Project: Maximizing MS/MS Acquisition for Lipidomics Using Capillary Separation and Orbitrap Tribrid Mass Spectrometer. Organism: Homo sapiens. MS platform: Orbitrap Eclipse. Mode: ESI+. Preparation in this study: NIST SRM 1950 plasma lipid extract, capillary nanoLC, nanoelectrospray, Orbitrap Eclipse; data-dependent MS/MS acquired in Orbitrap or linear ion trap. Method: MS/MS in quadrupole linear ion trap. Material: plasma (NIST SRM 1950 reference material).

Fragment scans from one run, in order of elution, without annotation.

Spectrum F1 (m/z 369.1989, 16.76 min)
| m/z | rel. int. |
|---|---|
| 56.9790 | 139 |
| 72.9420 | 54 |
| 91.0290 | 68 |
| 149.0641 | 999 |
| 164.0161 | 107 |
| 165.0571 | 88 |
| 167.0311 | 771 |
| 225.0060 | 71 |
| 257.1190 | 68 |
| 281.1030 | 200 |
| 283.0370 | 51 |
| 299.0430 | 998 |
| 313.1660 | 815 |
| 327.1381 | 324 |

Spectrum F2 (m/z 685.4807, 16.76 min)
| m/z | rel. int. |
|---|---|
| 119.0231 | 46 |
| 184.0300 | 999 |
| 270.2320 | 53 |
| 359.9230 | 48 |
| 430.0360 | 76 |
| 570.6461 | 280 |
| 685.4730 | 180 |

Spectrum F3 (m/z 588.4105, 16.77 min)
| m/z | rel. int. |
|---|---|
| 88.0881 | 999 |
| 213.1310 | 150 |
| 343.1750 | 90 |
| 397.3011 | 96 |
| 425.4000 | 80 |
| 441.2250 | 102 |
| 553.5520 | 49 |
| 588.4161 | 83 |

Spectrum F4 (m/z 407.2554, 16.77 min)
| m/z | rel. int. |
|---|---|
| 71.0291 | 64 |
| 95.0530 | 52 |
| 127.0370 | 901 |
| 127.9660 | 114 |
| 164.9731 | 999 |
| 165.9801 | 353 |
| 183.0361 | 185 |
| 184.1051 | 71 |

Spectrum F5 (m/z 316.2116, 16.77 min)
| m/z | rel. int. |
|---|---|
| 54.9020 | 61 |
| 56.9410 | 153 |
| 69.0160 | 55 |
| 71.0650 | 84 |
| 81.0650 | 101 |
| 83.0650 | 101 |
| 84.0890 | 52 |
| 85.0311 | 117 |
| 91.0281 | 49 |
| 91.9800 | 48 |
| 97.1060 | 52 |
| 102.0790 | 384 |
| 121.0221 | 100 |
| 122.0881 | 66 |
| 123.1310 | 149 |
| 139.1220 | 99 |
| 140.0880 | 68 |
| 149.0810 | 59 |
| 150.0340 | 55 |
| 159.0540 | 127 |
| 176.0710 | 226 |
| 202.9491 | 80 |
| 204.0980 | 108 |
| 216.1181 | 911 |
| 253.1860 | 97 |
| 260.1360 | 86 |
| 298.1411 | 75 |
| 316.2160 | 999 |

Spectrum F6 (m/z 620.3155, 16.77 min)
| m/z | rel. int. |
|---|---|
| 83.0941 | 52 |
| 86.0701 | 41 |
| 99.0461 | 41 |
| 102.1020 | 72 |
| 104.0570 | 45 |
| 184.0480 | 999 |
| 310.2330 | 155 |
| 479.3130 | 58 |
| 555.9401 | 42 |
| 602.4970 | 67 |

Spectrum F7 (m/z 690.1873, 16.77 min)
| m/z | rel. int. |
|---|---|
| 66.9220 | 64 |
| 81.0900 | 147 |
| 83.0540 | 69 |
| 84.0271 | 50 |
| 86.0220 | 57 |
| 89.0150 | 83 |
| 95.0540 | 517 |
| 97.9621 | 55 |
| 109.1250 | 147 |
| 123.1100 | 45 |
| 130.0600 | 51 |
| 133.0360 | 101 |
| 151.1610 | 84 |
| 151.9880 | 48 |
| 166.0710 | 52 |
| 168.1020 | 82 |
| 169.0820 | 143 |
| 184.1391 | 999 |
| 185.1850 | 50 |
| 194.1721 | 286 |
| 212.1690 | 776 |
| 255.9580 | 47 |
| 283.1241 | 43 |
| 336.2851 | 46 |
| 378.1220 | 50 |
| 570.6310 | 102 |
| 630.2750 | 58 |
| 672.2950 | 60 |

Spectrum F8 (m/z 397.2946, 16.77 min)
| m/z | rel. int. |
|---|---|
| 56.9430 | 462 |
| 67.0090 | 999 |
| 69.0620 | 297 |
| 71.0691 | 427 |
| 81.0300 | 386 |
| 83.0080 | 268 |
| 85.0431 | 656 |
| 93.0960 | 113 |
| 95.0291 | 661 |
| 97.0680 | 364 |
| 99.0471 | 198 |
| 107.1230 | 125 |
| 109.1120 | 371 |
| 111.1510 | 229 |
| 113.0161 | 387 |
| 119.0120 | 566 |
| 121.0431 | 347 |
| 133.1090 | 434 |
| 135.0401 | 166 |
| 137.0540 | 141 |
| 149.1240 | 140 |
| 165.0850 | 121 |
| 193.2451 | 140 |
| 211.1380 | 108 |
| 287.1461 | 140 |
| 341.1201 | 219 |
| 361.3690 | 586 |
| 379.3860 | 136 |

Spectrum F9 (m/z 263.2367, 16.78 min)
| m/z | rel. int. |
|---|---|
| 54.9641 | 161 |
| 56.9730 | 251 |
| 66.9891 | 715 |
| 68.0610 | 362 |
| 68.9920 | 170 |
| 79.0660 | 177 |
| 81.0011 | 999 |
| 82.0930 | 494 |
| 82.9950 | 230 |
| 93.0860 | 195 |
| 95.1070 | 936 |
| 96.0760 | 639 |
| 97.0540 | 190 |
| 107.0731 | 154 |
| 109.0291 | 671 |
| 110.1111 | 467 |
| 121.0870 | 211 |
| 122.1471 | 210 |
| 123.1380 | 272 |
| 124.0660 | 286 |
| 133.1060 | 161 |
| 134.0591 | 179 |
| 136.0840 | 163 |
| 137.1600 | 152 |
| 138.1080 | 164 |
| 162.1150 | 171 |
| 166.1531 | 193 |
| 246.2110 | 595 |

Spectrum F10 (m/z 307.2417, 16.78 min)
| m/z | rel. int. |
|---|---|
| 57.0020 | 999 |
| 67.0250 | 60 |
| 69.0240 | 61 |
| 81.0441 | 157 |
| 83.0180 | 67 |
| 85.1091 | 46 |
| 95.1070 | 207 |
| 97.0920 | 62 |
| 107.0910 | 50 |
| 109.0870 | 135 |
| 119.0401 | 62 |
| 121.0090 | 114 |
| 123.0881 | 88 |
| 135.0680 | 43 |
| 137.1260 | 70 |
| 145.0690 | 774 |
| 150.9891 | 49 |
| 195.1591 | 272 |
| 201.1561 | 575 |
| 209.1050 | 41 |
| 247.2600 | 47 |
| 251.1400 | 513 |
| 289.1900 | 75 |

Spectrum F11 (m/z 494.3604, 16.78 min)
| m/z | rel. int. |
|---|---|
| 86.1011 | 118 |
| 104.0561 | 451 |
| 124.9801 | 29 |
| 180.9890 | 74 |
| 184.0880 | 265 |
| 240.0661 | 80 |
| 476.4041 | 41 |
| 494.3550 | 999 |

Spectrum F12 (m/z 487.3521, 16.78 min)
| m/z | rel. int. |
|---|---|
| 61.8960 | 65 |
| 74.1031 | 149 |
| 88.0630 | 87 |
| 95.0001 | 42 |
| 270.2810 | 44 |
| 327.1940 | 45 |
| 346.3600 | 152 |
| 347.2751 | 999 |
| 470.2830 | 72 |

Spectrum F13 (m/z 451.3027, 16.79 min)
| m/z | rel. int. |
|---|---|
| 68.8840 | 14 |
| 81.0800 | 20 |
| 85.0461 | 39 |
| 89.0190 | 20 |
| 109.0560 | 25 |
| 119.0910 | 13 |
| 121.0350 | 19 |
| 122.9930 | 45 |
| 124.0700 | 18 |
| 141.0450 | 322 |
| 142.0251 | 153 |
| 149.0110 | 64 |
| 152.9830 | 55 |
| 206.9420 | 18 |
| 299.1880 | 24 |
| 339.2840 | 14 |
| 373.2931 | 13 |
| 377.1830 | 14 |
| 391.2461 | 41 |
| 395.2450 | 53 |
| 405.2191 | 18 |
| 415.4040 | 67 |
| 433.3711 | 76 |
| 451.3040 | 999 |

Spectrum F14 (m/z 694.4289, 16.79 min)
| m/z | rel. int. |
|---|---|
| 86.1040 | 43 |
| 184.0220 | 999 |
| 185.1221 | 206 |
| 270.1841 | 84 |
| 271.2830 | 94 |

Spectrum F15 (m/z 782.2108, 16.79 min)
| m/z | rel. int. |
|---|---|
| 147.0341 | 40 |
| 165.9780 | 51 |
| 184.0060 | 978 |
| 202.0050 | 48 |
| 216.1250 | 127 |
| 247.2800 | 40 |
| 265.2021 | 41 |
| 298.1171 | 75 |
| 304.2521 | 76 |
| 640.3071 | 56 |
| 675.1301 | 74 |
| 782.2031 | 999 |

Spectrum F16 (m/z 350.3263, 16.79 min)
| m/z | rel. int. |
|---|---|
| 54.9610 | 66 |
| 56.9821 | 248 |
| 68.9770 | 71 |
| 71.0930 | 154 |
| 80.9660 | 58 |
| 85.0810 | 123 |
| 87.9250 | 107 |
| 89.0180 | 668 |
| 99.0640 | 118 |
| 107.1261 | 110 |
| 111.0750 | 57 |
| 123.0311 | 85 |
| 133.1021 | 304 |
| 135.0481 | 58 |
| 135.9910 | 98 |
| 149.0760 | 55 |
| 151.1030 | 719 |
| 161.0370 | 182 |
| 171.0950 | 285 |
| 205.9950 | 59 |
| 209.1910 | 79 |
| 216.1100 | 61 |
| 224.1740 | 60 |
| 234.0270 | 58 |
| 252.0670 | 64 |
| 290.2250 | 186 |
| 294.2320 | 178 |
| 350.3260 | 999 |

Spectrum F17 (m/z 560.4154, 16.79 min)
| m/z | rel. int. |
|---|---|
| 58.9021 | 994 |
| 74.0650 | 81 |
| 80.9760 | 99 |
| 85.9751 | 82 |
| 88.8871 | 88 |
| 103.0550 | 102 |
| 104.1081 | 194 |
| 119.0670 | 84 |
| 123.0680 | 104 |
| 128.8720 | 99 |
| 133.1301 | 280 |
| 164.8950 | 88 |
| 183.9850 | 171 |
| 211.1270 | 91 |
| 240.1991 | 93 |
| 314.9370 | 124 |
| 339.2711 | 88 |
| 378.3480 | 154 |
| 397.3060 | 355 |
| 413.3210 | 261 |
| 427.2440 | 90 |
| 439.7220 | 80 |
| 450.0350 | 93 |
| 496.1901 | 120 |
| 498.3730 | 82 |
| 501.2231 | 117 |
| 542.4650 | 103 |
| 560.4090 | 999 |

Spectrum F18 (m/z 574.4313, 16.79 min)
| m/z | rel. int. |
|---|---|
| 74.1040 | 999 |
| 159.0401 | 86 |
| 381.2870 | 144 |
| 411.3061 | 102 |

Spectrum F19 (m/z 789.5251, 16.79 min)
| m/z | rel. int. |
|---|---|
| 149.0101 | 61 |
| 184.0891 | 378 |
| 185.1470 | 62 |
| 447.2510 | 999 |

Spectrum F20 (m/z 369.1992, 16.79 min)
| m/z | rel. int. |
|---|---|
| 56.9681 | 45 |
| 81.0231 | 61 |
| 123.1150 | 118 |
| 143.0760 | 75 |
| 144.9950 | 41 |
| 148.9751 | 157 |
| 150.0331 | 97 |
| 167.0680 | 130 |
| 168.0271 | 86 |
| 184.1140 | 50 |
| 202.1670 | 139 |
| 216.0930 | 73 |
| 282.0920 | 43 |
| 284.9250 | 51 |
| 298.9500 | 53 |
| 299.9651 | 164 |
| 308.3741 | 999 |
| 314.1080 | 136 |
| 327.9861 | 41 |

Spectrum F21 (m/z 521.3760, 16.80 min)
| m/z | rel. int. |
|---|---|
| 104.1391 | 190 |
| 105.0990 | 60 |
| 159.0670 | 476 |
| 160.0670 | 370 |
| 161.0831 | 336 |
| 162.0930 | 109 |
| 184.0940 | 286 |
| 185.0760 | 72 |
| 266.2610 | 62 |
| 381.3790 | 98 |
| 382.3411 | 487 |
| 383.3510 | 422 |
| 384.3730 | 999 |
| 444.3280 | 50 |
| 503.4101 | 59 |
| 521.3801 | 134 |

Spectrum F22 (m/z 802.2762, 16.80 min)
| m/z | rel. int. |
|---|---|
| 81.0391 | 100 |
| 83.1010 | 41 |
| 95.0891 | 112 |
| 97.0351 | 52 |
| 109.0570 | 77 |
| 112.1210 | 48 |
| 123.1370 | 99 |
| 126.1180 | 62 |
| 135.0700 | 59 |
| 140.0710 | 41 |
| 147.0941 | 49 |
| 149.0510 | 47 |
| 168.1491 | 44 |
| 182.1410 | 253 |
| 184.1050 | 149 |
| 201.2070 | 43 |
| 210.1610 | 97 |
| 228.2271 | 220 |
| 262.2621 | 68 |
| 264.0660 | 54 |
| 280.3130 | 119 |
| 281.2860 | 91 |
| 283.2980 | 52 |
| 288.2680 | 202 |
| 306.2480 | 313 |
| 324.2430 | 999 |

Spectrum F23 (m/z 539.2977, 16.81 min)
| m/z | rel. int. |
|---|---|
| 89.0431 | 880 |
| 132.8351 | 44 |
| 133.1600 | 999 |
| 177.0901 | 306 |
| 221.2000 | 58 |
| 239.1700 | 75 |
| 283.1440 | 89 |
| 327.2030 | 845 |

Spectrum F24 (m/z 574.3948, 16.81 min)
| m/z | rel. int. |
|---|---|
| 74.0110 | 999 |
| 75.0831 | 148 |
| 159.0300 | 134 |
| 381.3180 | 96 |
| 382.3380 | 119 |
| 412.3361 | 44 |

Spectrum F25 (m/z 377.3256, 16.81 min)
| m/z | rel. int. |
|---|---|
| 56.9691 | 999 |
| 70.9940 | 120 |
| 81.0321 | 48 |
| 83.0900 | 72 |
| 85.0610 | 98 |
| 89.0100 | 390 |
| 95.0991 | 67 |
| 99.9930 | 66 |
| 107.0991 | 53 |
| 109.0991 | 92 |
| 123.1590 | 66 |
| 133.0531 | 195 |
| 148.9561 | 62 |
| 151.0730 | 48 |
| 156.0551 | 786 |
| 171.1790 | 48 |
| 195.0320 | 114 |
| 261.1130 | 43 |
| 265.1251 | 87 |
| 321.1640 | 930 |
| 335.0110 | 241 |
| 335.3440 | 271 |
| 359.2750 | 63 |

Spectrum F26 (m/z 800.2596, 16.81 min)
| m/z | rel. int. |
|---|---|
| 68.9680 | 69 |
| 85.1190 | 89 |
| 93.0860 | 118 |
| 98.9960 | 68 |
| 103.9950 | 70 |
| 104.9781 | 66 |
| 107.1310 | 78 |
| 111.0431 | 68 |
| 121.1230 | 95 |
| 123.0520 | 104 |
| 149.1450 | 99 |
| 161.0940 | 112 |
| 165.1640 | 186 |
| 168.0120 | 97 |
| 184.1240 | 284 |
| 192.0081 | 157 |
| 243.2220 | 155 |
| 256.3180 | 79 |
| 261.2610 | 136 |
| 278.2950 | 759 |
| 279.2500 | 70 |
| 286.1541 | 83 |
| 304.1731 | 659 |
| 322.2250 | 999 |
| 322.7200 | 130 |
| 501.4801 | 76 |
| 528.2061 | 85 |
| 782.3990 | 197 |

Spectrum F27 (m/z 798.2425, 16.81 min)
| m/z | rel. int. |
|---|---|
| 80.9370 | 312 |
| 105.0890 | 203 |
| 123.0941 | 359 |
| 141.9530 | 181 |
| 168.0160 | 325 |
| 183.9910 | 751 |
| 189.2010 | 248 |
| 235.1511 | 290 |
| 259.0440 | 264 |
| 263.2201 | 398 |
| 270.2660 | 297 |
| 277.2150 | 341 |
| 283.1570 | 523 |
| 298.0970 | 172 |
| 302.3070 | 414 |
| 306.2940 | 211 |
| 319.9140 | 313 |
| 320.2760 | 999 |
| 326.9430 | 221 |
| 426.3040 | 351 |
| 468.3841 | 313 |
| 476.6610 | 206 |
| 523.1500 | 478 |
| 650.2080 | 228 |
| 654.2580 | 207 |
| 682.3340 | 182 |
| 696.0800 | 171 |
| 771.4800 | 177 |

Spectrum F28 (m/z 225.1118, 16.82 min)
| m/z | rel. int. |
|---|---|
| 54.9680 | 999 |
| 56.9410 | 58 |
| 69.0430 | 51 |
| 78.9810 | 121 |
| 81.0040 | 347 |
| 95.0581 | 66 |
| 105.1070 | 369 |
| 109.0900 | 49 |
| 147.0730 | 46 |

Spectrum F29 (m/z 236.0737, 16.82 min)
| m/z | rel. int. |
|---|---|
| 56.9630 | 377 |
| 58.0450 | 144 |
| 59.0330 | 65 |
| 77.0481 | 102 |
| 95.0571 | 396 |
| 103.9371 | 69 |
| 105.0470 | 46 |
| 123.9950 | 51 |
| 140.9570 | 530 |
| 158.9060 | 42 |
| 179.0410 | 183 |
| 180.1070 | 396 |
| 218.0480 | 49 |
| 218.9890 | 999 |

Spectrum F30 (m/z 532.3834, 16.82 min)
| m/z | rel. int. |
|---|---|
| 72.9960 | 192 |
| 102.1000 | 93 |
| 105.0861 | 128 |
| 119.0041 | 368 |
| 123.1430 | 234 |
| 132.9920 | 133 |
| 142.0421 | 106 |
| 148.9290 | 400 |
| 159.0370 | 843 |
| 159.9591 | 234 |
| 166.9820 | 300 |
| 184.0710 | 95 |
| 221.0630 | 833 |
| 225.1440 | 569 |
| 226.8871 | 101 |
| 239.0710 | 999 |
| 284.2010 | 116 |
| 284.7201 | 171 |
| 285.1230 | 131 |
| 295.0760 | 151 |
| 298.9641 | 311 |
| 355.0340 | 107 |
| 381.2680 | 172 |
| 382.3460 | 725 |
| 473.2561 | 175 |
| 474.5291 | 161 |
| 477.2561 | 237 |
| 515.4180 | 347 |

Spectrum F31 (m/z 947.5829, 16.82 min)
| m/z | rel. int. |
|---|---|
| 181.1770 | 53 |
| 201.0040 | 60 |
| 239.0780 | 65 |
| 240.0030 | 56 |
| 327.2050 | 58 |
| 328.2090 | 73 |
| 365.1451 | 52 |
| 396.8110 | 52 |
| 401.2910 | 70 |
| 435.3660 | 62 |
| 463.3761 | 219 |
| 470.5360 | 53 |
| 493.2810 | 46 |
| 499.5440 | 76 |
| 523.4141 | 999 |
| 523.8100 | 63 |
| 531.5591 | 73 |
| 532.6070 | 84 |
| 559.3720 | 55 |
| 562.4960 | 58 |
| 581.4520 | 63 |
| 614.6820 | 109 |
| 639.7730 | 93 |
| 765.1421 | 54 |
| 791.4810 | 57 |
| 797.5350 | 83 |
| 848.9190 | 46 |
| 906.8120 | 70 |

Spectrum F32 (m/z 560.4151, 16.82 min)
| m/z | rel. int. |
|---|---|
| 59.0591 | 92 |
| 60.0051 | 999 |
| 60.9880 | 127 |
| 159.0640 | 177 |
| 381.3521 | 134 |
| 393.1140 | 96 |

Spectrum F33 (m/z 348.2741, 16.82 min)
| m/z | rel. int. |
|---|---|
| 58.9611 | 146 |
| 66.9370 | 151 |
| 69.0690 | 310 |
| 71.1040 | 118 |
| 79.0580 | 168 |
| 88.9751 | 124 |
| 95.0900 | 377 |
| 97.0870 | 238 |
| 99.0970 | 131 |
| 109.1081 | 257 |
| 111.0920 | 204 |
| 119.1200 | 135 |
| 121.0041 | 120 |
| 123.1490 | 198 |
| 135.0030 | 147 |
| 137.0910 | 111 |
| 146.9910 | 999 |
| 149.0610 | 303 |
| 155.1400 | 113 |
| 172.0650 | 142 |
| 175.0210 | 149 |
| 177.0760 | 169 |
| 181.0670 | 193 |
| 228.9971 | 437 |
| 289.1051 | 205 |
| 293.1380 | 104 |
| 330.9740 | 119 |
| 331.3630 | 240 |

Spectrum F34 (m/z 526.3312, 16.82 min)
| m/z | rel. int. |
|---|---|
| 89.0691 | 153 |
| 102.1031 | 436 |
| 104.0960 | 58 |
| 133.0251 | 175 |
| 177.0851 | 44 |
| 184.0150 | 67 |
| 327.1251 | 88 |
| 366.2650 | 101 |
| 367.3180 | 84 |
| 368.2660 | 110 |
| 382.4470 | 45 |
| 384.2950 | 62 |
| 404.3521 | 60 |
| 405.2460 | 40 |
| 406.2730 | 111 |
| 464.3370 | 151 |
| 465.3920 | 163 |
| 466.3670 | 999 |

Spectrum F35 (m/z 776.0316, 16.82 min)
| m/z | rel. int. |
|---|---|
| 252.2141 | 105 |
| 253.3020 | 110 |
| 254.1030 | 114 |
| 280.1620 | 327 |
| 384.9710 | 214 |
| 399.9971 | 96 |
| 426.7831 | 276 |
| 427.1370 | 239 |
| 441.7550 | 235 |
| 469.0290 | 521 |
| 479.9010 | 133 |
| 483.8520 | 340 |
| 484.2581 | 124 |
| 496.0790 | 112 |
| 509.9310 | 133 |
| 510.8900 | 999 |
| 514.7720 | 384 |
| 526.0490 | 129 |
| 526.9740 | 179 |
| 542.9470 | 306 |
| 543.3981 | 128 |
| 552.8391 | 153 |
| 564.9330 | 335 |
| 578.7150 | 261 |
| 579.0450 | 192 |
| 591.9440 | 129 |
| 605.9290 | 476 |
| 715.9141 | 261 |

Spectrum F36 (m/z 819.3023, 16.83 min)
| m/z | rel. int. |
|---|---|
| 83.0590 | 416 |
| 83.9880 | 247 |
| 109.1490 | 207 |
| 126.1101 | 218 |
| 166.1551 | 168 |
| 182.0650 | 213 |
| 184.0220 | 999 |
| 221.0550 | 195 |
| 228.1980 | 181 |
| 228.9181 | 214 |
| 236.1410 | 187 |
| 251.1880 | 161 |
| 261.9390 | 259 |
| 264.2931 | 151 |
| 278.2130 | 141 |
| 280.2691 | 390 |
| 281.3370 | 158 |
| 283.2451 | 192 |
| 306.3600 | 628 |
| 307.2310 | 460 |
| 323.3571 | 173 |
| 324.2061 | 839 |
| 325.1650 | 620 |
| 425.4720 | 159 |
| 676.9260 | 302 |
| 700.8020 | 205 |
| 766.2870 | 193 |
| 784.2250 | 154 |

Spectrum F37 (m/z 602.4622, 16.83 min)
| m/z | rel. int. |
|---|---|
| 85.1190 | 162 |
| 86.1160 | 54 |
| 103.0711 | 999 |
| 104.1340 | 302 |
| 159.0351 | 45 |
| 184.0631 | 51 |
| 381.3151 | 84 |
| 382.1740 | 93 |
| 441.3280 | 104 |
| 586.3160 | 50 |

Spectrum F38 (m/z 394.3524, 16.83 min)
| m/z | rel. int. |
|---|---|
| 56.9560 | 281 |
| 81.1150 | 72 |
| 82.9480 | 69 |
| 84.9980 | 345 |
| 89.0540 | 842 |
| 95.1190 | 185 |
| 102.0430 | 99 |
| 106.9710 | 130 |
| 110.0790 | 51 |
| 112.9870 | 144 |
| 123.0810 | 99 |
| 125.1491 | 53 |
| 133.0271 | 490 |
| 151.0930 | 168 |
| 152.1680 | 50 |
| 159.1620 | 58 |
| 164.8830 | 52 |
| 169.0530 | 188 |
| 177.0280 | 183 |
| 195.1600 | 999 |
| 201.9990 | 99 |
| 267.0620 | 61 |
| 268.0990 | 60 |
| 282.1741 | 72 |
| 338.2900 | 226 |
| 359.6741 | 59 |
| 376.2541 | 137 |
| 377.3090 | 231 |

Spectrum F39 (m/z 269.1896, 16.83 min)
| m/z | rel. int. |
|---|---|
| 54.9041 | 300 |
| 56.9980 | 73 |
| 69.0410 | 70 |
| 81.0461 | 59 |
| 83.0630 | 63 |
| 95.0080 | 45 |
| 97.0320 | 49 |
| 99.0461 | 999 |
| 213.0650 | 50 |

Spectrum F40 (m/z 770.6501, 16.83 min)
| m/z | rel. int. |
|---|---|
| 71.0050 | 83 |
| 71.9991 | 64 |
| 101.1150 | 41 |
| 184.0380 | 865 |
| 202.0210 | 62 |
| 220.8660 | 108 |
| 224.9381 | 186 |
| 239.0981 | 99 |
| 270.9620 | 91 |
| 271.8370 | 53 |
| 272.3090 | 999 |
| 281.0221 | 46 |
| 283.1671 | 70 |
| 299.0161 | 124 |
| 318.2201 | 42 |
| 384.0420 | 49 |
| 396.6800 | 40 |
| 411.1100 | 41 |
| 539.9781 | 40 |
| 542.3490 | 61 |
| 551.1640 | 42 |
| 754.6950 | 63 |
| 768.6201 | 48 |

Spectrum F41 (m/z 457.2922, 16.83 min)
| m/z | rel. int. |
|---|---|
| 127.1160 | 42 |
| 159.0611 | 249 |
| 194.1461 | 51 |
| 308.3560 | 999 |
| 381.3060 | 231 |

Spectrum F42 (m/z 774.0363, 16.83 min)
| m/z | rel. int. |
|---|---|
| 81.0300 | 80 |
| 95.0660 | 146 |
| 96.9760 | 75 |
| 103.9391 | 83 |
| 109.1390 | 111 |
| 123.1100 | 71 |
| 184.0960 | 126 |
| 221.2520 | 181 |
| 225.0860 | 144 |
| 225.9451 | 63 |
| 239.2560 | 104 |
| 240.2660 | 70 |
| 252.2240 | 999 |
| 252.9720 | 67 |
| 260.2230 | 62 |
| 271.3060 | 168 |
| 273.2980 | 96 |
| 278.0660 | 420 |
| 296.1800 | 160 |
| 299.1420 | 110 |
| 314.1271 | 111 |
| 368.9470 | 75 |
| 382.7451 | 104 |
| 509.0280 | 109 |
| 512.3401 | 73 |
| 524.8860 | 65 |
| 540.8250 | 93 |
| 756.2321 | 110 |

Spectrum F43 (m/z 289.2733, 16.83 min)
| m/z | rel. int. |
|---|---|
| 55.0421 | 227 |
| 56.9860 | 999 |
| 68.9601 | 369 |
| 71.0480 | 888 |
| 81.0380 | 390 |
| 83.0731 | 235 |
| 85.0680 | 319 |
| 89.0121 | 442 |
| 95.0230 | 481 |
| 97.1031 | 231 |
| 99.1340 | 668 |
| 107.1310 | 626 |
| 109.0210 | 399 |
| 119.0080 | 398 |
| 121.0730 | 625 |
| 123.0060 | 334 |
| 134.9861 | 594 |
| 137.1221 | 313 |
| 145.1020 | 328 |
| 149.1290 | 248 |
| 158.9821 | 192 |
| 162.9441 | 283 |
| 205.1110 | 182 |
| 229.0610 | 492 |
| 231.1980 | 218 |
| 232.9810 | 278 |
| 243.1700 | 242 |
| 271.2670 | 564 |

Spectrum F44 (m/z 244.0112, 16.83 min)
| m/z | rel. int. |
|---|---|
| 54.9431 | 787 |
| 56.9620 | 45 |
| 73.0790 | 259 |
| 83.0540 | 999 |
| 84.9060 | 54 |
| 102.1060 | 57 |
| 112.0010 | 96 |
| 129.9480 | 44 |
| 132.0031 | 74 |
| 141.1770 | 43 |
| 157.8730 | 45 |
| 159.8940 | 302 |
| 188.0970 | 69 |
| 214.1660 | 45 |
| 216.0380 | 139 |
| 226.1540 | 61 |

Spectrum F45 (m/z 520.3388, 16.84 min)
| m/z | rel. int. |
|---|---|
| 160.1070 | 571 |
| 161.0930 | 355 |
| 184.1371 | 98 |
| 265.3140 | 46 |
| 266.3270 | 51 |
| 382.3790 | 329 |
| 383.2550 | 999 |
| 443.3920 | 40 |

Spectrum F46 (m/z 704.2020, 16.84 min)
| m/z | rel. int. |
|---|---|
| 69.0571 | 44 |
| 80.9790 | 105 |
| 83.0771 | 197 |
| 95.0950 | 322 |
| 97.1251 | 62 |
| 109.0881 | 306 |
| 165.1230 | 213 |
| 183.1490 | 79 |
| 184.1060 | 84 |
| 226.1871 | 999 |

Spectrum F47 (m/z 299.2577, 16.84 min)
| m/z | rel. int. |
|---|---|
| 43.0110 | 123 |
| 54.9530 | 90 |
| 56.9421 | 999 |
| 58.0031 | 233 |
| 61.9881 | 127 |
| 67.0360 | 108 |
| 70.0220 | 58 |
| 71.0500 | 472 |
| 72.0370 | 158 |
| 81.0400 | 208 |
| 82.0350 | 95 |
| 83.1180 | 193 |
| 84.0760 | 90 |
| 89.0391 | 55 |
| 96.0860 | 149 |
| 97.1020 | 103 |
| 103.1251 | 43 |
| 109.1460 | 192 |
| 110.0870 | 102 |
| 123.0820 | 206 |
| 124.1181 | 49 |
| 143.0610 | 75 |
| 176.1110 | 62 |
| 215.9070 | 56 |
| 226.2221 | 75 |
| 244.1040 | 129 |
| 254.1630 | 69 |
| 282.0810 | 103 |

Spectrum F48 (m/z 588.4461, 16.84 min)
| m/z | rel. int. |
|---|---|
| 88.0561 | 999 |
| 89.0630 | 382 |
| 90.0820 | 269 |
| 133.1080 | 69 |
| 231.1320 | 244 |
| 247.2290 | 51 |
| 291.2480 | 49 |
| 381.2931 | 212 |
| 453.3810 | 76 |

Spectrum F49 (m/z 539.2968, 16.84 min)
| m/z | rel. int. |
|---|---|
| 89.0540 | 920 |
| 90.0971 | 142 |
| 133.1320 | 999 |
| 134.0741 | 236 |
| 177.0670 | 240 |
| 178.0650 | 86 |
| 221.0430 | 47 |
| 239.1100 | 63 |
| 283.1970 | 66 |
| 284.1411 | 42 |
| 327.2640 | 451 |
| 328.2300 | 490 |

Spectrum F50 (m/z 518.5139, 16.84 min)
| m/z | rel. int. |
|---|---|
| 159.1740 | 407 |
| 159.8180 | 999 |
| 266.0600 | 304 |
| 381.0410 | 535 |
| 381.7240 | 868 |
| 441.3910 | 159 |

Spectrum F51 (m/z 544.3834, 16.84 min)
| m/z | rel. int. |
|---|---|
| 60.0090 | 44 |
| 66.9591 | 48 |
| 86.0960 | 97 |
| 105.0880 | 206 |
| 123.0740 | 67 |
| 184.0901 | 999 |
| 184.9980 | 202 |
| 202.0530 | 62 |
| 299.1220 | 41 |
| 397.3240 | 101 |
| 398.2880 | 350 |
| 485.2680 | 124 |
| 486.2721 | 383 |
| 527.3290 | 246 |
